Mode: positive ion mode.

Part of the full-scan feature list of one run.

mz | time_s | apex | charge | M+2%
285.907 | 1090 | 1.9e1 | - | -
112.958 | 1090 | 3.5e1 | - | -
274.898 | 1090 | 1.3e1 | - | -
165.985 | 1090 | 8.1e0 | - | -
361.808 | 1091 | 1.4e1 | - | -
295.888 | 1091 | 1.1e1 | - | -
412.763 | 1091 | 7.1e0 | - | -
115.969 | 1091 | 4.2e1 | - | -
193.921 | 1091 | 1.7e1 | - | -
264.874 | 1091 | 1.0e1 | - | -
303.891 | 1092 | 3.2e1 | - | -
144.988 | 1092 | 1.3e1 | - | -
102.016 | 1092 | 8.1e0 | - | -
101.967 | 1092 | 1.0e1 | - | -
176.974 | 1092 | 7.1e0 | - | -
149.956 | 1093 | 1.8e1 | - | -
108.961 | 1093 | 1.2e1 | - | -
125.969 | 1093 | 1.0e1 | - | -
410.791 | 1093 | 1.0e1 | - | -
265.871 | 1093 | 8.1e0 | - | -
117.937 | 1093 | 3.6e1 | - | -
127.969 | 1094 | 1.0e1 | - | -
263.870 | 1094 | 5.0e1 | - | -
143.964 | 1094 | 4.5e1 | - | -
364.797 | 1094 | 1.1e1 | - | -
217.864 | 1095 | 1.7e1 | - | -
137.968 | 1095 | 1.1e1 | - | -
158.008 | 1096 | 1.1e1 | - | -
135.948 | 1096 | 1.5e1 | - | -
241.883 | 1097 | 2.9e1 | - | -
100.509 | 1097 | 2.2e1 | - | -
276.906 | 1097 | 1.9e1 | - | -
154.994 | 1097 | 5.4e1 | - | -
145.935 | 1098 | 3.7e1 | - | -
193.925 | 1098 | 1.4e1 | - | -
112.023 | 1098 | 9.4e0 | - | -
239.893 | 1098 | 9.4e0 | - | -
276.901 | 1099 | 1.7e1 | - | -
126.962 | 1099 | 1.3e1 | - | -
256.898 | 1099 | 1.3e1 | - | -
109.964 | 1099 | 9.1e0 | - | -
169.975 | 1099 | 8.4e0 | - | -
264.876 | 1099 | 1.1e1 | - | -
107.958 | 1100 | 1.3e1 | - | -
306.895 | 1100 | 8.0e0 | - | -
171.994 | 1100 | 7.1e0 | - | -
108.962 | 1100 | 9.1e0 | - | -
303.893 | 1101 | 2.0e1 | - | -
110.019 | 1101 | 2.1e1 | - | -
263.867 | 1102 | 3.1e1 | - | -
241.889 | 1103 | 2.1e1 | - | -
176.977 | 1103 | 8.1e0 | - | -
163.953 | 1103 | 7.1e0 | - | -
408.787 | 1103 | 3.6e1 | - | -
112.960 | 1103 | 2.8e1 | - | -
126.972 | 1103 | 1.2e1 | - | -
142.965 | 1104 | 5.9e1 | - | -
139.966 | 1104 | 4.7e1 | - | -
135.944 | 1104 | 1.8e1 | - | -
131.973 | 1105 | 1.2e1 | - | -
143.965 | 1106 | 4.4e1 | - | -
193.931 | 1106 | 1.3e1 | - | -
182.983 | 1106 | 4.1e1 | - | -
129.957 | 1107 | 7.1e0 | - | -
145.931 | 1107 | 5.0e1 | - | -
142.963 | 1107 | 4.1e1 | - | -
110.016 | 1107 | 1.0e1 | - | -
161.969 | 1108 | 7.1e0 | - | -
414.754 | 1109 | 9.1e0 | - | -
246.864 | 1109 | 5.5e1 | - | -
186.962 | 1109 | 3.2e1 | - | -
156.961 | 1109 | 1.3e1 | - | -
100.509 | 1109 | 9.1e0 | - | -
100.934 | 1110 | 1.6e1 | - | -
118.946 | 1110 | 5.8e1 | - | -
115.970 | 1110 | 1.6e1 | - | -
186.959 | 1111 | 3.8e1 | - | -
111.969 | 1111 | 2.3e1 | - | -
193.924 | 1111 | 1.6e1 | - | -
217.857 | 1111 | 1.1e1 | - | -
195.915 | 1111 | 1.0e1 | - | -
263.865 | 1111 | 2.2e1 | - | -
185.986 | 1111 | 1.0e1 | - | -
102.094 | 1112 | 1.7e1 | - | -
163.939 | 1112 | 1.1e1 | - | -
114.968 | 1113 | 2.1e1 | - | -
108.958 | 1113 | 8.1e0 | - | -
117.940 | 1114 | 4.0e1 | - | -
135.947 | 1114 | 3.0e1 | - | -
235.876 | 1114 | 1.4e1 | - | -
414.745 | 1115 | 8.1e0 | - | -
408.787 | 1116 | 1.9e1 | - | -
102.091 | 1116 | 1.3e1 | - | -
260.869 | 1116 | 1.0e1 | - | -
318.796 | 1116 | 7.1e0 | - | -
258.888 | 1116 | 3.7e1 | - | -
159.970 | 1117 | 3.1e1 | - | -
163.941 | 1117 | 1.6e1 | - | -
193.928 | 1117 | 8.1e0 | - | -
128.954 | 1118 | 5.0e1 | - | -
